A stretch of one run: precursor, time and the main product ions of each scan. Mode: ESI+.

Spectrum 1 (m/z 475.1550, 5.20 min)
dominant [> 70 %] | 269.101
major [30–70 %] | 229.074
minor [10–30 %] | 171.063
trace [≤ 10 %] | 221.141 193.051 436.727 205.168 440.354 394.219 205.127 387.212 439.742 458.209 286.076 327.081 458.226 458.152 381.747 452.675 413.268 393.176 230.072

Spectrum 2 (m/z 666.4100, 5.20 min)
dominant [> 70 %] | 133.088 103.075
major [30–70 %] | 177.122 147.100 177.112 89.059
minor [10–30 %] | 649.419 384.066 386.204 550.219 267.182 89.069 235.156 421.251 649.281 385.184 443.133
trace [≤ 10 %] | 305.094 374.041 597.738 343.030 175.095

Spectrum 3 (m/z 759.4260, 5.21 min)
dominant [> 70 %] | 726.943
major [30–70 %] | 631.428 477.087 670.321 743.185 143.038 610.161 457.152 436.222 622.269
minor [10–30 %] | 207.080 439.207 580.342 372.131 607.185 674.656 713.245 572.738 638.705 687.330 444.105 473.229

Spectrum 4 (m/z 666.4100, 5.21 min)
dominant [> 70 %] | 103.076 147.100 89.061
major [30–70 %] | 133.086 133.096 384.068 385.129
minor [10–30 %] | 285.141 563.188 265.164 266.176 589.689 619.190 103.086 384.202 533.651 177.115 340.182 636.306 438.751 289.165 651.373

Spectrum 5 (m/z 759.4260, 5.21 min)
dominant [> 70 %] | 715.321 661.289 365.203
major [30–70 %] | 432.234 430.108 436.381 590.867 535.209 558.363 706.124 360.186 378.067 736.315 470.676 614.409 673.161 680.289 384.166 742.234 685.336 742.260 375.889

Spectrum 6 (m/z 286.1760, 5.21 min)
dominant [> 70 %] | 100.112 204.986
major [30–70 %] | 269.102 140.150 186.148 185.083 143.080 151.085 79.055 269.121 205.135 230.093 123.080 141.124 160.985 107.123 155.095 227.091 109.103 165.093 97.103 135.089

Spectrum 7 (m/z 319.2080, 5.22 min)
dominant [> 70 %] | 137.071 237.161
minor [10–30 %] | 278.136 155.082 219.147
trace [≤ 10 %] | 109.077 238.160 219.159 138.081 258.111 236.996 138.072 238.153 209.008 279.143 100.116 279.129 114.058 205.089 293.203 190.163 105.038

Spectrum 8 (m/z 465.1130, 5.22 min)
dominant [> 70 %] | 251.093
minor [10–30 %] | 193.052 252.102
trace [≤ 10 %] | 308.900 361.090 407.100 425.175 207.067 193.064 212.156 149.028 403.200 403.222 215.032 345.207 112.119 157.056 447.308 204.984 257.140 149.020 292.112

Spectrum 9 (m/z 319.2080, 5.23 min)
dominant [> 70 %] | 137.071 237.161
minor [10–30 %] | 219.151 155.082
trace [≤ 10 %] | 278.132 138.077 278.144 109.077 237.003 238.170 238.159 279.138 149.028 138.071 193.006 100.113 219.948 191.109 219.105 319.207 83.093

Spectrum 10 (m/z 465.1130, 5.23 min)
dominant [> 70 %] | 251.092
minor [10–30 %] | 251.108 193.053 345.218 149.027 193.066
trace [≤ 10 %] | 252.099 425.166 193.046 207.068 229.047 215.059 425.239 291.089 448.190 317.123 194.053 402.220 400.175 326.062 133.094 113.061

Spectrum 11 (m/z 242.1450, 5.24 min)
dominant [> 70 %] | 125.060 114.092
major [30–70 %] | 96.082 124.076 196.169
minor [10–30 %] | 79.054 79.061 81.073 97.063
trace [≤ 10 %] | 101.119 79.991 83.085 72.086 142.092 98.103 93.989 142.083 91.062 179.060 72.081 69.067 100.074

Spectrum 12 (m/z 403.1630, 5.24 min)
dominant [> 70 %] | 100.114
major [30–70 %] | 304.082 196.137 224.122
minor [10–30 %] | 224.137 323.243 97.103 197.149 207.064 112.110 265.109 226.986 276.092 83.086 344.201 343.174 215.103 262.104 204.978 198.156 266.126 272.798

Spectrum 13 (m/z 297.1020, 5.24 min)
dominant [> 70 %] | 159.119 182.118
major [30–70 %] | 100.038 147.118 83.091 174.096 261.181 216.150 172.995 81.069
minor [10–30 %] | 252.183 266.082 94.074 101.051 161.138 219.147 224.110 225.123 149.109 194.112 292.042 195.085

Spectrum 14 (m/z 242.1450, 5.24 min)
dominant [> 70 %] | 114.092 96.083
major [30–70 %] | 125.065 196.172 124.077 125.056
minor [10–30 %] | 81.073 83.086 100.112 115.100
trace [≤ 10 %] | 79.052 97.073 97.065 72.081 204.989 93.989 182.153 72.088 133.071 98.100 143.096 197.169

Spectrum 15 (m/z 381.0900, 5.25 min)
dominant [> 70 %] | 149.023
major [30–70 %] | 207.067
minor [10–30 %] | 189.055
trace [≤ 10 %] | 150.028 208.067 265.036 157.053 208.077 129.060 121.028 99.006 190.057

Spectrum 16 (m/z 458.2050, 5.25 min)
dominant [> 70 %] | 428.724 295.026 326.166
major [30–70 %] | 336.064 358.223 361.244 226.147 359.198 111.047 336.137 360.234 280.942 209.033 418.201 254.218 293.210 313.071 303.156 360.141 399.117 149.028 295.041

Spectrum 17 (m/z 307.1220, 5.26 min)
dominant [> 70 %] | 290.213
minor [10–30 %] | 262.218
trace [≤ 10 %] | 179.132 149.025 143.105 136.079 239.068 207.071 117.056 121.034 107.056 144.083 97.081 156.097 91.060 246.044 131.086 135.081 221.095 225.126 175.813 224.125

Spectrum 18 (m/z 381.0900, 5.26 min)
dominant [> 70 %] | 149.024
major [30–70 %] | 207.066
minor [10–30 %] | 189.054
trace [≤ 10 %] | 189.066 207.078 265.036 150.030 121.030 208.072 129.057 277.074 99.016 157.057 299.115 150.021 247.097

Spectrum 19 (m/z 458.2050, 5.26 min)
dominant [> 70 %] | 295.031 458.199 336.063
major [30–70 %] | 295.045 359.219 440.257 441.257 265.112 429.755 207.066 429.726 247.104 335.084 342.191
minor [10–30 %] | 216.182 231.189 209.168 429.230 336.079 313.150 336.051 97.070

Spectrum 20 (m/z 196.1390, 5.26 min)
dominant [> 70 %] | 114.093
major [30–70 %] | 69.069
minor [10–30 %] | 97.001 115.102 138.133 72.077 165.076 72.082
trace [≤ 10 %] | 166.057 154.072 51.939 168.067 170.006 172.037 115.053 149.054 178.078 80.015 93.042 84.095 111.978 116.057

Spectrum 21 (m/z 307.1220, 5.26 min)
dominant [> 70 %] | 290.212
minor [10–30 %] | 262.220
trace [≤ 10 %] | 179.135 136.076 262.233 190.101 178.124

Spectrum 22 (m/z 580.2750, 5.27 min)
dominant [> 70 %] | 133.088
major [30–70 %] | 580.273 177.112
minor [10–30 %] | 493.159 562.313 149.023 281.103 550.777 207.064 89.062 413.192 193.050 572.908 351.153 349.727 498.094 221.135 536.252 432.262 239.101 134.084 539.042

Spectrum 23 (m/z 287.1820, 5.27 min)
dominant [> 70 %] | 123.056
major [30–70 %] | 106.030
minor [10–30 %] | 78.037 205.135
trace [≤ 10 %] | 124.060 105.048 159.059 204.983 78.033 83.085 95.084 183.177 214.088 206.141 259.149 184.999 126.955 97.048 100.113 201.109 243.168 131.057

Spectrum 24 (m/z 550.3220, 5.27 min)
dominant [> 70 %] | 86.102 265.162 468.201
major [30–70 %] | 498.140 533.270 265.114 532.304 445.177 150.035 513.801 379.166 390.133 275.148 215.057 183.070 414.253 403.663 513.173 208.071 514.283
minor [10–30 %] | 249.047 445.544

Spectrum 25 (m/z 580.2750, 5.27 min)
dominant [> 70 %] | 133.085 177.118
major [30–70 %] | 89.060 193.049 526.307 149.029
minor [10–30 %] | 369.170 415.260 131.073 265.112 177.106 416.264 491.241 161.122 237.079 325.115 545.262 193.057 297.103 342.707 508.863 281.106

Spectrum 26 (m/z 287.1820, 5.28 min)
dominant [> 70 %] | 123.057 106.029
minor [10–30 %] | 205.135 105.045 78.035
trace [≤ 10 %] | 124.058 206.164 105.038 206.142 107.030 171.091 121.102 72.044 231.025 128.988 225.075 170.107 270.249 132.094 203.100 205.069 120.087

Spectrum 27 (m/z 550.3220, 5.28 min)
dominant [> 70 %] | 149.034 357.118 114.096 504.104 265.108 287.122 240.104
major [30–70 %] | 310.183 269.093 464.190 179.037 532.256 262.178 396.175 533.343 207.062 533.199 313.170 217.102 413.130 209.088 352.276

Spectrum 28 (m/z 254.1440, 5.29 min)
dominant [> 70 %] | 109.066
major [30–70 %] | 137.061
minor [10–30 %] | 81.071 83.088
trace [≤ 10 %] | 126.092 126.058 79.053 77.037 136.078 108.077 108.085 170.116 194.202 67.062 119.049 126.100 208.161 213.139 100.112 110.072 169.100 163.112

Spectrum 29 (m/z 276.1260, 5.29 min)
dominant [> 70 %] | 99.007 107.091 95.089 80.053
major [30–70 %] | 258.086 230.092 133.093 129.068 165.081 111.087 79.058 230.196 157.056 179.095 117.076 134.095 163.076 132.084 81.033 87.013 172.027 207.076

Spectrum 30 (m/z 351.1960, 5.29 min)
dominant [> 70 %] | 194.053 149.023
major [30–70 %] | 193.051 149.041 121.027 123.098 133.105 242.171 96.078 117.072 293.141 270.110 293.231 107.049 254.216 210.141
minor [10–30 %] | 189.054 219.080 294.115 123.085 240.096 271.164

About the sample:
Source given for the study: cover crops
Preparation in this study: Root exudates analyzed by UPLC coupled to Xevo G2-XS Q-TOF mass spectrometer in fast DDA mode.
Sample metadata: material: root exudate
Dataset: CoverCrop RootExudates LCMS/MS DDA
Accession: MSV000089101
